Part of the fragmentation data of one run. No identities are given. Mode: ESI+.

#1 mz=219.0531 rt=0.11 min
M/Z,Intensity
56.965,19
56.971,11
71.953,16
98.976,64
116.986,26
117.072,4
134.997,37
145.097,4
147.066,3
153.006,7
158.011,3
158.100,14
158.995,3
159.028,17
176.020,9
177.008,8
177.041,100
194.031,6
195.018,71
195.053,59
203.138,13

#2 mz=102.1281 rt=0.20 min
M/Z,Intensity
60.043,100
60.079,28

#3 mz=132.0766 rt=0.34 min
M/Z,Intensity
86.091,84
87.051,5
90.050,100
114.058,6
115.043,6

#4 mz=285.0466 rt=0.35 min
M/Z,Intensity
104.993,6
116.989,3
132.073,5
135.001,14
145.047,4
145.055,7
152.062,35
162.073,4
162.112,100
163.058,2
165.012,11
165.070,44
166.076,6
167.085,43
168.056,6
169.064,6
180.092,7
181.025,2
191.040,8
198.097,19
202.973,7
225.032,7

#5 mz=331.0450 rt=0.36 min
M/Z,Intensity
96.924,11
98.919,6
116.992,4
125.105,3
135.002,14
139.049,4
141.071,2
152.060,29
162.077,3
162.112,100
165.017,11
165.070,55
166.075,24
167.085,44
173.036,6
180.085,9
181.021,3
189.017,3
191.043,2
198.097,11
202.973,5
214.834,5
225.035,22
241.084,3
243.066,9
287.052,3
299.134,4
305.057,6
331.048,15

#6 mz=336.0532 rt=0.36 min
M/Z,Intensity
132.079,14
150.046,8
152.061,44
154.882,8
160.026,10
162.043,13
162.111,100
162.123,49
163.054,7
165.014,11
165.069,87
166.074,29
167.085,55
169.064,5
180.083,30
191.039,17
197.062,3
198.096,52
199.083,12
202.972,20
210.182,12
214.838,7
220.907,3
225.032,14
254.117,41
284.971,31
285.126,7
285.142,17
287.055,24
299.138,14
299.155,7
331.046,17
331.121,30

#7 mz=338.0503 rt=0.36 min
M/Z,Intensity
152.060,18
158.045,8
159.090,11
160.036,10
162.047,11
162.112,100
165.010,8
165.068,41
166.078,11
167.085,57
169.060,6
174.003,6
197.060,9
197.125,3
198.086,6
198.095,41
199.076,9
202.968,16
203.058,19
212.835,3
220.030,6
225.041,46
285.146,4
305.062,8
331.048,54

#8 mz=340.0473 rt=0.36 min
M/Z,Intensity
112.899,15
152.059,42
160.032,4
162.048,18
162.112,70
164.021,18
165.069,78
167.086,49
169.081,18
176.006,85
176.038,5
176.068,100
180.082,42
198.092,27
198.116,10
202.969,10
203.051,35
207.029,20
220.032,26
220.066,10
225.035,68
241.083,5
299.142,24
331.050,51
331.211,13

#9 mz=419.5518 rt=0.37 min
M/Z,Intensity
112.896,18
114.894,40
152.058,35
160.032,11
162.053,16
162.111,100
165.070,85
167.085,24
176.007,39
176.024,11
176.041,15
176.066,98
180.087,15
184.101,12
191.037,16
198.089,49
202.978,4
203.051,16
221.015,17
225.030,17
258.057,14
260.954,14
285.109,24
285.136,5
331.048,29
331.155,10
331.232,10
340.014,53
340.114,11

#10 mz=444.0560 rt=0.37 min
M/Z,Intensity
112.896,13
114.891,49
136.939,3
152.060,11
160.033,8
162.048,23
162.111,60
165.071,60
166.076,19
167.078,6
176.007,67
176.067,100
180.085,12
181.043,16
198.094,23
202.971,9
225.034,33
255.853,29
278.902,15
279.899,15
279.914,10
301.961,10
331.042,80
331.166,16
340.014,17
340.132,11

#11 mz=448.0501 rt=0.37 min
M/Z,Intensity
114.892,10
136.936,11
136.944,5
152.060,17
162.110,68
165.068,72
165.962,6
167.083,35
176.009,89
176.036,12
176.067,56
186.998,19
198.095,38
202.982,52
203.051,13
214.827,7
225.033,30
244.953,7
262.927,7
269.001,22
279.898,72
284.015,23
285.053,8
303.973,32
331.047,100
331.123,8
331.242,33
411.966,55
443.902,19

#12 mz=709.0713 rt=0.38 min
M/Z,Intensity
112.898,8
136.940,17
176.067,7
202.969,26
218.942,23
234.915,15
260.927,47
268.829,20
270.828,10
276.902,92
278.898,9
284.971,43
292.878,24
294.872,12
300.946,39
316.913,10
332.888,7
358.901,11
366.977,8
408.792,9
411.960,8
424.766,11
424.933,23
440.905,81
448.980,9
464.945,13
506.764,11
506.938,17
512.868,7
522.910,63
553.956,8
554.295,7
604.748,22
604.913,100
605.241,33
610.855,14

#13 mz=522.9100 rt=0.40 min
M/Z,Intensity
112.895,20
120.966,3
136.939,23
138.937,10
202.968,12
218.942,100
234.916,59
236.913,45
236.933,5
252.849,2
256.983,10
260.927,26
268.827,5
268.996,8
276.900,85
284.809,4
284.968,11
284.984,2
292.868,4
292.880,3
300.948,12
316.921,46
317.160,3
318.920,5
334.892,10
335.094,2
335.140,4
359.022,4
382.948,6
384.948,3
424.925,6
440.746,2
440.906,37
441.101,2
441.193,2
522.912,30

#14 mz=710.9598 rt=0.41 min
M/Z,Intensity
136.939,32
218.942,66
220.940,31
234.917,41
236.915,34
284.971,46
292.875,58
300.945,100
302.944,46
316.920,79
318.918,67
332.894,32
334.892,30
382.948,23
416.893,22
448.977,30
456.880,31
464.954,44
472.855,28
480.923,38
482.926,64
498.901,30
512.875,23
514.870,52
530.842,23
530.977,27
546.952,52
554.859,42
562.930,35
564.925,68
580.901,32
612.851,68
636.862,30
652.834,47
662.907,84
710.958,59

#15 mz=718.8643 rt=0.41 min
M/Z,Intensity
136.939,33
218.942,73
234.916,67
236.914,36
284.970,56
292.874,85
300.947,90
302.944,29
316.920,100
318.917,70
332.894,48
334.891,42
382.947,30
414.899,32
416.896,39
448.976,37
456.883,40
464.950,63
472.855,28
480.925,53
482.924,51
498.897,36
512.870,38
514.871,75
538.884,37
546.951,70
554.859,59
562.927,42
564.927,56
612.844,77
636.860,30
652.835,33
662.901,95
710.826,42
710.966,58
718.864,65

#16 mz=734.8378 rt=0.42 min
M/Z,Intensity
136.939,28
218.942,37
234.916,49
276.901,26
284.972,24
292.875,100
300.946,66
316.919,75
318.919,35
332.894,33
334.893,25
398.925,21
414.892,21
416.897,21
456.879,55
464.953,31
472.858,33
480.923,26
482.922,22
514.873,28
538.880,44
546.952,36
554.858,71
562.929,31
564.926,28
570.827,24
578.901,28
580.904,24
612.848,42
636.858,40
652.831,21
662.901,34
710.807,23
710.960,30
718.864,39
734.834,49

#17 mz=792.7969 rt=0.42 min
M/Z,Intensity
218.943,38
234.917,52
276.901,23
284.970,23
292.875,80
300.945,52
316.919,100
318.919,47
332.894,50
334.892,40
398.921,23
414.897,32
416.893,37
456.880,44
464.952,27
472.852,28
480.925,27
496.901,43
498.897,38
512.873,39
514.871,62
538.883,29
546.950,29
554.861,59
564.924,20
578.903,27
594.875,32
596.873,52
612.848,86
628.957,20
636.859,37
662.905,30
694.858,36
710.963,26
718.862,25
734.840,47

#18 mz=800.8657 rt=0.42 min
M/Z,Intensity
218.941,37
234.916,46
236.915,28
284.972,24
292.874,50
300.946,44
316.920,100
318.918,50
332.895,38
334.891,34
414.895,32
416.895,29
456.880,24
464.950,23
480.925,23
496.898,48
498.898,25
512.875,29
514.869,49
538.880,24
546.957,20
554.855,48
562.930,26
594.869,32
596.873,64
612.849,70
620.884,23
628.956,24
636.861,21
662.903,29
694.849,38
710.820,27
718.877,23
734.838,38
792.827,81
800.863,27

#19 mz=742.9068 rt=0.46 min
M/Z,Intensity
136.940,11
160.902,5
176.873,5
202.977,5
218.942,42
220.940,5
234.916,28
236.911,5
284.970,14
292.866,5
300.944,58
316.919,100
318.917,10
332.894,27
340.878,8
382.952,16
398.923,36
414.894,20
426.137,6
464.951,29
480.925,47
496.899,52
498.900,15
512.873,15
546.952,7
562.926,34
578.904,39
580.729,7
580.900,11
594.875,43
618.837,8
644.920,21
660.906,5
676.862,8
676.882,20
678.871,12

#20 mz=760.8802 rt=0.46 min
M/Z,Intensity
136.940,10
176.874,12
202.970,9
218.943,40
234.916,20
284.973,10
300.945,62
302.949,10
316.919,100
318.916,27
332.896,21
340.884,11
382.941,8
382.961,8
398.922,39
414.897,17
416.880,14
464.949,34
480.924,59
482.930,11
496.899,42
546.794,10
546.944,9
562.924,35
578.899,47
580.900,25
594.875,30
618.852,9
644.933,31
645.208,8
676.871,29
678.887,11
678.957,18
742.899,27
743.415,9
760.876,14

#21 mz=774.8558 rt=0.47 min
M/Z,Intensity
176.878,17
218.943,41
234.915,33
284.975,14
300.944,57
316.919,100
318.918,16
324.904,18
332.886,18
340.885,10
382.951,10
398.921,40
400.932,10
414.894,19
464.948,36
480.922,56
482.926,10
496.845,19
496.902,53
498.889,11
512.864,18
520.858,10
546.938,11
562.924,32
578.907,54
580.901,28
594.862,20
594.888,15
618.841,19
644.758,13
644.936,13
676.877,36
700.816,10
700.840,19
760.877,16
774.846,18

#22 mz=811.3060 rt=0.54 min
M/Z,Intensity
425.136,100
453.167,30
463.267,8
521.309,60
811.308,9

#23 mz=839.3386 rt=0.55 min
M/Z,Intensity
425.137,33
453.167,100
839.341,13

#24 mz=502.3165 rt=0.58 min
M/Z,Intensity
88.112,73
415.210,4
437.192,100
502.315,96

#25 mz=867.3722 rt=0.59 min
M/Z,Intensity
437.193,4
451.722,5
453.165,100
454.057,12
454.078,6
454.244,7
454.289,2
454.378,11
454.409,10
454.554,27
454.719,34
454.880,15
455.056,9
851.396,2
867.368,40

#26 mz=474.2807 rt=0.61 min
M/Z,Intensity
59.062,44
60.066,5
60.083,6
119.085,24
135.081,6
281.137,7
397.200,2
415.211,82
460.269,100

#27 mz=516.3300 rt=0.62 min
M/Z,Intensity
102.128,40
281.138,3
397.202,2
415.212,41
460.271,36
473.264,96
474.276,100
516.334,36

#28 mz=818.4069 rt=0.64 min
M/Z,Intensity
119.085,10
135.081,2
281.137,2
387.184,7
404.209,4
415.211,30
432.238,19
473.262,2
474.273,4
516.337,4
541.394,5
558.422,14
599.438,7
616.463,33
637.393,100
818.414,7

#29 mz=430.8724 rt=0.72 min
M/Z,Intensity
115.052,2
119.084,39
120.092,8
121.066,3
129.054,4
133.064,100
133.100,5
134.068,5
135.081,27
151.076,6
173.096,4
263.125,2
279.124,10
281.135,7
297.136,17
329.201,2
367.295,3
395.300,4
413.295,3
414.207,6
415.213,8

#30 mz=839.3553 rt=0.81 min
M/Z,Intensity
425.149,33
453.168,100
839.353,21

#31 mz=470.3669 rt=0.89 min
M/Z,Intensity
74.098,2
102.129,5
133.065,2
133.085,12
158.071,2
173.097,7
175.014,7
177.112,5
215.199,4
227.044,5
239.146,2
257.057,10
313.120,100
327.203,19
369.007,2
369.181,58
369.254,3
369.279,2
369.322,2
389.341,11
417.334,4
429.142,2
429.240,5
435.351,6
453.343,24
470.369,66

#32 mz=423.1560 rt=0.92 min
M/Z,Intensity
133.065,7
135.079,6
136.085,2
175.016,3
228.064,3
263.127,5
281.139,9
282.139,3
288.072,2
343.131,2
344.137,11
369.191,5
397.204,17
398.207,7
400.197,20
406.167,5
414.231,12
415.212,100
417.217,11
417.239,4
423.157,37

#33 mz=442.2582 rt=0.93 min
M/Z,Intensity
119.085,25
133.064,10
135.081,15
263.127,4
281.138,18
397.201,10
415.211,100
423.158,5
432.239,7
442.260,25

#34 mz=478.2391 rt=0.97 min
M/Z,Intensity
117.071,3
119.085,59
119.114,2
133.064,2
135.080,8
165.030,10
186.098,2
297.126,5
353.186,14
405.156,5
433.178,71
437.194,9
461.220,88
461.317,3
478.234,100

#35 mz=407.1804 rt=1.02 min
M/Z,Intensity
133.063,7
143.087,2
147.080,2
163.076,4
175.016,3
227.046,6
235.155,4
283.106,5
287.065,7
292.982,4
299.163,3
320.207,3
321.201,3
321.240,94
338.969,3
339.211,3
343.134,50
343.212,4
343.240,12
351.097,3
356.981,4
399.029,4
399.195,26
399.237,13
399.305,2
399.332,9
407.182,100

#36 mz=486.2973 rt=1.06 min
M/Z,Intensity
88.113,3
119.085,4
184.073,8
327.201,5
389.346,4
395.327,2
403.355,11
405.380,2
413.341,10
415.359,7
421.367,3
431.355,14
433.363,7
449.364,15
450.298,9
451.373,3
466.824,2
467.369,22
468.308,100
468.377,3
469.382,3
484.309,10
484.384,22
486.297,8

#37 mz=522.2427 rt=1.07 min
M/Z,Intensity
184.075,4
260.993,4
283.180,3
285.242,4
327.199,6
337.023,5
389.340,3
391.355,4
393.086,19
403.355,10
405.371,4
413.343,7
415.354,10
431.352,14
433.367,12
441.228,6
449.148,45
449.360,16
450.295,10
451.379,8
466.174,3
467.366,24
468.310,100
469.258,3
469.387,5
484.298,6
484.318,4
484.389,19
486.291,14
486.321,9
486.365,6
486.413,4
505.219,9
505.241,3
509.212,3
522.247,6

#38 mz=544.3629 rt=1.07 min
M/Z,Intensity
88.113,25
119.083,2
129.100,2
130.161,4
184.073,13
185.075,3
389.358,4
393.087,13
403.354,4
413.339,3
415.332,3
415.359,5
431.360,3
433.365,4
449.148,38
449.373,2
450.306,3
451.384,4
457.289,3
467.294,2
467.378,4
468.307,42
469.250,5
469.395,3
481.364,2
484.302,9
484.389,21
486.290,10
486.393,2
505.225,10
509.197,2
522.246,14
522.272,10
522.367,2
526.325,5
544.357,100

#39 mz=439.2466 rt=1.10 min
M/Z,Intensity
59.060,2
119.086,33
133.067,14
133.093,4
152.059,3
159.116,2
161.100,2
163.072,3
187.001,2
212.239,3
230.246,72
233.037,7
240.153,6
261.116,9
299.119,5
299.263,8
300.007,3
309.274,3
327.080,34
337.126,5
337.215,12
337.233,25
344.220,3
344.317,19
344.985,7
427.187,11
427.206,6
427.233,100
427.269,12
427.320,6
427.354,4

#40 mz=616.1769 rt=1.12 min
M/Z,Intensity
184.072,30
230.249,4
427.234,7
439.204,2
456.260,2
456.285,11
524.310,8
525.185,8
542.322,100
557.161,3
616.177,24

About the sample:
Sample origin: Homo sapiens
Study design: Human plasma lipidomics after dietary interventions: a saturated versus monounsaturated fat diet for 4 weeks, or overfeeding for 2 weeks. Runs are mostly individual plasma samples plus reference pooled samples.
This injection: material: plasma
Title: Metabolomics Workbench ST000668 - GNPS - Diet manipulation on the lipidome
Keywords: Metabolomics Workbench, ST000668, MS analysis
